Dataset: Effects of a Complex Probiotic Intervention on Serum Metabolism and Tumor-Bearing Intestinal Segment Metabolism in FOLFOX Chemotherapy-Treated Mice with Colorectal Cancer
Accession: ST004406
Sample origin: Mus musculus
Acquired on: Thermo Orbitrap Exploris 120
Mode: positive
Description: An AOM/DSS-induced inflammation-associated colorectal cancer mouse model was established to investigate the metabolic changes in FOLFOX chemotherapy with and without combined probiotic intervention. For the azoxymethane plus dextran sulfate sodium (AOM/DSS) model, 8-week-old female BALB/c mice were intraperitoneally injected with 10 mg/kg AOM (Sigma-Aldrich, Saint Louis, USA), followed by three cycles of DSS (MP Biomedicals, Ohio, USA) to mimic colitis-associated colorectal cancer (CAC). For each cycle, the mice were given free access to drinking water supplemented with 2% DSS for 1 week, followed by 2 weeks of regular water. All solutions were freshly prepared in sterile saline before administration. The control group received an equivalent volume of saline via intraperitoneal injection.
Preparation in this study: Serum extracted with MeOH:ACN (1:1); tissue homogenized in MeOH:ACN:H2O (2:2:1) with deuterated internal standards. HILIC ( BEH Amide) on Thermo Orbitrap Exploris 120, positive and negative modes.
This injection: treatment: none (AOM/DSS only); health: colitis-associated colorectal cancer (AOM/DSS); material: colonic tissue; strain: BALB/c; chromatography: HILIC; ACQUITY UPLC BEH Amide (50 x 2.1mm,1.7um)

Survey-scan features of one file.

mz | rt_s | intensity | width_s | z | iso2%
277.216 | 24 | 4.2e5 | 3 | - | -
473.362 | 24 | 4.2e5 | 5 | - | -
205.060 | 24 | 4.2e5 | 11 | - | -
491.373 | 24 | 3.4e5 | 3 | - | -
302.305 | 25 | 3.6e6 | 2 | - | -
332.218 | 25 | 3.5e6 | 3 | - | -
251.106 | 25 | 3.4e6 | 3 | - | -
192.159 | 25 | 3.4e6 | 5 | - | -
577.519 | 25 | 2.9e6 | 2 | - | -
253.164 | 25 | 2.8e6 | 3 | - | -
764.545 | 25 | 2.1e6 | 3 | - | -
297.144 | 25 | 1.6e6 | 3 | - | -
788.543 | 25 | 1.5e6 | 6 | 1 | -
270.191 | 25 | 1.2e6 | 5 | - | -
463.184 | 25 | 9.5e5 | 3 | - | -
372.259 | 25 | 8.8e5 | 3 | - | -
182.081 | 25 | 8.5e5 | 5 | - | -
91.054 | 25 | 7.0e5 | 7 | - | -
293.149 | 25 | 6.4e5 | 4 | - | -
366.201 | 25 | 5.9e5 | 3 | - | -
242.113 | 25 | 4.7e5 | 5 | - | -
343.227 | 25 | 4.3e5 | 8 | - | -
100.076 | 25 | 4.2e5 | 12 | - | -
174.149 | 25 | 3.2e5 | 4 | - | -
273.123 | 26 | 2.7e6 | 3 | - | -
150.055 | 26 | 1.7e6 | 6 | - | -
771.514 | 26 | 1.4e6 | 5 | 1 | -
749.531 | 26 | 1.3e6 | 3 | - | -
294.145 | 26 | 1.1e6 | 5 | - | -
288.289 | 26 | 1.0e6 | 3 | - | -
416.285 | 26 | 9.9e5 | 3 | - | -
518.353 | 26 | 6.8e5 | 2 | - | -
275.147 | 26 | 5.9e5 | 3 | - | -
738.528 | 26 | 5.1e5 | 3 | - | -
354.264 | 26 | 3.6e5 | 5 | - | -
460.311 | 26 | 1.3e6 | 3 | - | -
482.330 | 26 | 1.2e6 | 3 | - | -
185.071 | 26 | 1.2e6 | 4 | - | -
778.574 | 26 | 1.1e6 | 2 | - | -
256.264 | 26 | 7.8e5 | 3 | - | -
